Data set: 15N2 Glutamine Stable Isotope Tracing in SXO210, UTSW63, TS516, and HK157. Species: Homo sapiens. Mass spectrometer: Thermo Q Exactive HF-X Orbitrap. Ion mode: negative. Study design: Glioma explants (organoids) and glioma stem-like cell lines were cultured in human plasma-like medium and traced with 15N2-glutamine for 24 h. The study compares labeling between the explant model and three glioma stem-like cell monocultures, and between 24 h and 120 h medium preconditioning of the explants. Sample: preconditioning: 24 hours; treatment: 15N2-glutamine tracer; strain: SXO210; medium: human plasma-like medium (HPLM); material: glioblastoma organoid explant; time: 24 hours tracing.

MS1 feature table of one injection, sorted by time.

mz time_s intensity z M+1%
157.006 88 1.7e5 - -
907.533 88 1.6e5 - -
548.318 88 1.6e5 - -
159.118 88 1.5e5 - -
240.160 88 1.5e5 - -
642.487 88 1.4e5 - -
257.212 88 1.3e5 - -
121.033 88 1.1e5 - -
72.993 89 6.6e5 - -
812.545 89 6.5e5 - -
833.519 89 5.8e5 - -
213.149 89 5.4e5 - -
911.566 89 4.0e5 - -
761.581 89 3.5e5 1 40
913.581 89 3.4e5 1 70
787.532 89 3.1e5 - -
791.592 89 3.0e5 1 42
419.317 89 2.2e5 - -
160.868 89 2.1e5 - -
881.519 89 2.1e5 - -
257.155 89 2.0e5 - -
269.176 89 1.8e5 - -
229.144 89 1.7e5 - -
548.016 89 1.6e5 - -
187.001 89 1.6e5 - -
188.951 89 1.6e5 - -
121.054 89 1.2e5 - -
285.207 90 2.2e5 - -
267.160 90 1.7e5 - -
155.036 90 1.2e5 - -
225.007 92 6.7e5 - -
199.043 92 2.3e5 - -
236.078 92 1.7e5 - -
144.045 92 1.0e5 - -
810.529 93 6.4e5 1 53
809.518 93 2.8e5 - -
88.988 93 2.6e5 - -
786.529 94 5.4e5 - -
94.963 94 5.1e5 - -
813.548 94 3.5e5 - -
839.563 94 2.5e5 - -
193.100 94 2.0e5 - -
158.912 94 1.8e5 - -
599.380 94 1.6e5 - -
225.077 94 1.4e5 - -
397.332 94 1.4e5 - -
395.247 94 1.3e5 - -
820.521 94 1.2e5 - -
94.995 95 3.2e5 - -
111.009 95 2.0e5 - -
299.186 95 1.3e5 - -
127.015 95 1.1e5 - -
226.181 96 2.0e5 - -
155.037 96 1.3e5 - -
255.124 96 1.1e5 - -
199.134 97 4.0e5 - -
169.087 97 2.6e5 - -
80.965 97 2.3e5 - -
270.252 97 1.7e5 - -
221.142 97 1.4e5 - -
317.250 97 1.3e5 - -
200.129 97 1.0e5 - -
106.041 98 6.6e5 - -
201.113 98 6.1e5 - -
117.056 98 2.2e5 - -
72.009 98 1.7e5 - -
160.911 98 1.7e5 - -
807.504 98 1.4e5 - -
300.026 98 1.2e5 - -
195.030 98 1.2e5 - -
772.526 98 1.2e5 - -
127.076 98 1.2e5 - -
351.254 98 9.8e4 - -
283.174 99 2.1e5 - -
180.033 99 1.9e5 - -
585.364 99 1.9e5 - -
121.004 99 1.2e5 - -
88.040 99 1.2e5 - -
167.026 99 1.1e5 - -
143.071 101 5.4e5 - -
225.284 101 3.6e5 - -
225.080 101 2.4e5 - -
213.023 101 2.2e5 - -
585.328 101 1.9e5 - -
249.113 101 1.7e5 - -
155.107 101 1.4e5 - -
229.181 101 1.4e5 - -
103.957 101 1.3e5 - -
105.019 101 1.3e5 - -
231.123 102 2.6e5 - -
220.101 102 2.3e5 - -
240.871 102 2.0e5 - -
175.995 102 2.0e5 - -
760.513 102 1.9e5 - -
257.139 102 1.5e5 - -
217.108 102 1.4e5 - -
226.007 102 1.1e5 - -
213.077 102 9.9e4 - -
257.176 102 9.4e4 - -
116.959 102 9.3e4 - -
